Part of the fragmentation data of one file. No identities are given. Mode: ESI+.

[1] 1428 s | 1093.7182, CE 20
104.102	57
184.069	25
504.342	7
522.352	100
523.356	10
554.359	6
572.368	91
573.372	10

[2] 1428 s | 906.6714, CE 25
57.030	12
59.046	100
99.077	8
101.093	5
115.072	14
117.088	61
157.119	5
175.130	18
184.070	10
233.172	4

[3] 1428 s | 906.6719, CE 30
57.030	12
59.046	100
87.040	5
99.077	7
104.104	4
115.072	10
117.088	32
175.130	6
184.070	10

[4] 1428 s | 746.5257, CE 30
86.097	6
89.060	24
133.086	14
146.982	23
184.073	98
185.077	5
227.201	100
228.204	8

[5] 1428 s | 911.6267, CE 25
59.049	1
71.086	1
86.097	2
87.044	4
89.060	7
104.107	15
131.070	1
133.086	6
177.112	2
184.073	4
301.001	4
305.248	1
326.008	1
911.628	100

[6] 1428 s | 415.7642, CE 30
86.096	8
104.107	68
151.075	10
169.045	11
184.073	100
213.079	11
240.099	26
281.156	30
309.173	35
321.210	15
327.184	59
328.187	8
339.220	8
350.200	10

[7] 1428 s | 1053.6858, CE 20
86.096	8
89.060	6
104.107	100
105.110	9
133.086	7
184.073	12
227.201	30
473.263	6
474.267	5
485.264	5
532.337	22
533.341	23
544.338	18
545.341	22

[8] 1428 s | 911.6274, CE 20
59.049	3
87.044	11
89.059	12
104.107	33
105.110	2
117.090	3
131.070	3
133.086	15
175.096	3
177.112	6
184.073	9
221.138	2
305.980	2
911.627	100

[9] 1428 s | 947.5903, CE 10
104.106	100
105.109	7
947.590	100

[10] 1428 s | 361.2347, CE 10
89.060	1
133.086	1
319.194	1
320.198	1
321.210	3
337.205	1
339.221	4
361.235	100

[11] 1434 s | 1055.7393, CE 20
104.107	90
184.073	15
508.376	100
509.379	12
548.371	29
549.374	5

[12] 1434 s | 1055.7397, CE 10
104.107	19
508.376	100
509.380	9
548.371	31
549.375	5
611.475	8
651.471	5
1055.739	54

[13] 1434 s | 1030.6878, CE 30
57.065	11
71.081	30
85.097	19
87.040	36
89.055	100
104.103	64
121.061	10
131.066	7
133.082	44
147.076	10
149.092	6
184.069	40
247.202	29
291.228	19

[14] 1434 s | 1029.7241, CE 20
86.097	4
89.060	6
104.107	100
105.110	8
133.086	6
184.073	22
508.376	69
509.379	47
510.350	6
522.355	35
523.359	18

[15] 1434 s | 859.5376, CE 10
104.106	1
184.073	9
285.998	1
502.328	1
859.539	100

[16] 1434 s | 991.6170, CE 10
104.102	1
991.616	100

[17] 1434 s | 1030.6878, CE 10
87.039	2
89.055	2
104.103	5
131.066	2
133.082	6
175.092	3
177.108	4
219.118	2
221.134	2
291.228	2
508.373	6
522.352	3
1013.663	3
1030.687	100

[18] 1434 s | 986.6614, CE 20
71.081	14
85.097	11
87.040	39
89.055	86
131.066	24
133.082	100
175.092	21
177.108	44
219.119	7
221.135	10
247.202	13
273.218	6
291.228	33
335.255	8

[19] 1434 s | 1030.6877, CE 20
71.081	15
85.097	11
87.040	42
89.056	89
104.103	23
131.066	25
133.082	100
175.093	21
177.108	45
247.202	13
291.228	35
508.374	18
510.353	11
522.353	16

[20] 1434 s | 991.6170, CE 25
71.081	1
85.096	1
86.092	1
87.039	1
89.055	4
104.103	9
133.081	2
134.084	1
184.069	7
292.231	1
482.357	1
496.337	1
510.352	1
991.616	100

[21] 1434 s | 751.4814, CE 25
86.097	3
89.060	4
133.086	3
146.982	9
184.073	60
185.077	3
361.274	6
568.506	3
751.481	100

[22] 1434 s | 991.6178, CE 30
71.081	1
85.097	1
86.092	3
87.040	2
89.055	5
90.059	1
104.103	9
133.081	2
146.977	2
184.069	9
248.205	1
502.326	1
905.506	1
991.617	100

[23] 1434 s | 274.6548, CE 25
57.070	32
71.086	28
83.049	22
175.016	100
191.941	19
196.112	84
209.952	91
227.962	23
228.960	20
228.979	22
232.967	27
250.878	24
251.888	24
257.190	22

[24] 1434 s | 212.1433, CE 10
129.979	1
147.990	1
189.006	1
212.143	100

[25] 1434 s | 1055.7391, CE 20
104.107	81
184.074	11
508.376	100
509.380	11
548.371	31
549.375	5

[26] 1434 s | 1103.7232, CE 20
104.107	34
184.074	100
510.355	69
511.359	9
594.377	48
595.380	7

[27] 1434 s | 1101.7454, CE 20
86.096	5
104.107	85
184.073	91
185.077	4
506.361	5
507.365	5
508.376	100
509.379	13
594.376	28
595.381	8

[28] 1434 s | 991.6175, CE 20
71.081	1
87.040	1
89.056	4
90.059	1
104.103	6
133.082	3
177.108	1
184.070	5
293.235	1
496.336	3
991.617	100

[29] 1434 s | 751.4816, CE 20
89.060	4
133.086	4
146.982	5
184.073	48
185.077	2
361.274	13
362.277	4
390.277	4
751.481	100

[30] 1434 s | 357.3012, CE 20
72.080	6
184.073	100
185.077	5
236.237	19
247.242	4
264.268	38
265.252	4
265.272	7

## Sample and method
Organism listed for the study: Homo sapiens
Project: Recurrent unidentified spectra of human plasma (consensus spectra)
